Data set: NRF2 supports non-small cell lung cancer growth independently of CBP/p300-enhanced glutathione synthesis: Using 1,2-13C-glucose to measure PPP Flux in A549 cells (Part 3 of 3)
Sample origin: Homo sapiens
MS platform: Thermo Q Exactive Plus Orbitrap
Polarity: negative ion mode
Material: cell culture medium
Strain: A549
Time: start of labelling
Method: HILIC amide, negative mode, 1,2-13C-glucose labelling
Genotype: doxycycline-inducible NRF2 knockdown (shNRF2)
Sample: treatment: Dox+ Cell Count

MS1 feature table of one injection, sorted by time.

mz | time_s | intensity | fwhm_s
127.000 | 150 | 9.4e5 | 2
106.040 | 151 | 2.6e5 | 15
187.060 | 151 | 2.3e5 | 4
281.983 | 151 | 7.0e4 | 11
179.037 | 152 | 7.9e5 | 9
249.100 | 152 | 3.5e5 | 10
118.926 | 152 | 1.6e5 | 21
148.969 | 152 | 8.3e4 | 24
286.912 | 152 | 3.0e5 | 56
85.003 | 152 | 1.4e5 | 30
123.055 | 152 | 3.0e5 | 45
125.899 | 152 | 1.1e5 | 1
95.980 | 152 | 7.7e4 | 7
116.933 | 153 | 2.2e5 | 2
153.030 | 153 | 1.1e5 | 20
220.032 | 155 | 1.2e5 | 3
481.100 | 155 | 1.1e5 | 3
316.982 | 155 | 6.3e4 | 7
157.036 | 155 | 9.6e5 | 4
125.899 | 155 | 1.1e5 | 4
114.030 | 155 | 7.9e4 | 4
178.026 | 155 | 6.9e4 | 3
116.933 | 155 | 2.3e5 | 2
173.081 | 155 | 8.8e4 | 7
357.062 | 156 | 2.2e5 | 3
127.000 | 156 | 1.0e6 | 6
242.043 | 156 | 6.0e5 | 16
116.933 | 156 | 2.7e5 | 1
131.025 | 156 | 1.3e5 | 4
169.874 | 156 | 8.9e4 | 26
97.003 | 156 | 7.9e4 | 4
98.023 | 156 | 5.1e5 | 19
217.020 | 156 | 2.5e5 | 4
239.068 | 156 | 8.2e4 | 4
179.046 | 157 | 1.3e5 | 4
229.144 | 157 | 7.7e4 | 4
267.233 | 157 | 6.5e4 | 4
61.032 | 157 | 6.5e4 | 8
117.927 | 157 | 6.0e5 | 12
116.024 | 157 | 2.0e5 | 52
116.933 | 157 | 2.5e5 | 1
119.946 | 158 | 2.7e5 | 22
181.071 | 158 | 2.0e5 | 4
327.087 | 158 | 1.2e5 | 35
241.181 | 158 | 9.7e4 | 6
135.970 | 158 | 7.6e5 | 1
398.124 | 158 | 1.6e5 | 57
131.070 | 158 | 8.9e4 | 6
300.182 | 159 | 3.1e5 | 3
136.060 | 159 | 6.0e5 | 3
116.971 | 159 | 1.4e5 | 7
69.008 | 159 | 2.8e5 | 63
125.899 | 160 | 1.3e5 | 6
61.001 | 160 | 6.9e4 | 9
135.970 | 160 | 7.3e5 | 33
146.907 | 160 | 1.9e5 | 10
302.055 | 160 | 1.6e5 | 36
111.008 | 160 | 6.3e4 | 4
215.067 | 160 | 1.0e6 | 8
248.846 | 160 | 3.0e5 | 10
255.196 | 160 | 7.9e4 | 13
348.869 | 161 | 8.2e4 | 2
298.060 | 161 | 7.9e4 | 44
119.016 | 161 | 1.1e6 | 3
249.103 | 162 | 2.6e5 | 3
60.031 | 162 | 1.3e5 | 2
300.067 | 162 | 1.0e5 | 6
216.070 | 162 | 9.8e4 | 8
298.070 | 162 | 1.8e5 | 7
249.097 | 163 | 2.2e5 | 2
171.077 | 163 | 1.6e5 | 8
214.021 | 163 | 1.2e5 | 3
151.025 | 163 | 7.9e5 | 3
325.089 | 163 | 5.8e5 | 6
103.039 | 163 | 2.5e5 | 4
125.899 | 163 | 1.3e5 | 3
189.040 | 164 | 9.9e4 | 3
248.994 | 165 | 8.6e4 | 3
125.899 | 165 | 1.2e5 | 2
172.097 | 166 | 1.9e5 | 3
200.023 | 166 | 1.0e5 | 16
119.016 | 166 | 1.1e6 | 1
425.124 | 166 | 1.8e5 | 32
369.097 | 166 | 9.2e4 | 27
112.984 | 166 | 5.8e5 | 59
169.877 | 166 | 3.2e5 | 96
249.100 | 166 | 2.9e5 | 8
116.933 | 166 | 2.5e5 | 4
116.971 | 166 | 1.3e5 | 9
190.883 | 166 | 1.3e5 | 36
125.899 | 166 | 1.0e5 | 2
100.003 | 167 | 1.1e5 | 39
230.078 | 167 | 6.4e4 | 3
350.860 | 167 | 6.3e4 | 5
115.920 | 167 | 1.0e5 | 5
60.019 | 167 | 2.0e5 | 2
144.922 | 167 | 1.2e5 | 3
95.979 | 167 | 7.4e4 | 7
140.985 | 168 | 6.2e5 | 5
100.932 | 168 | 4.1e5 | 3
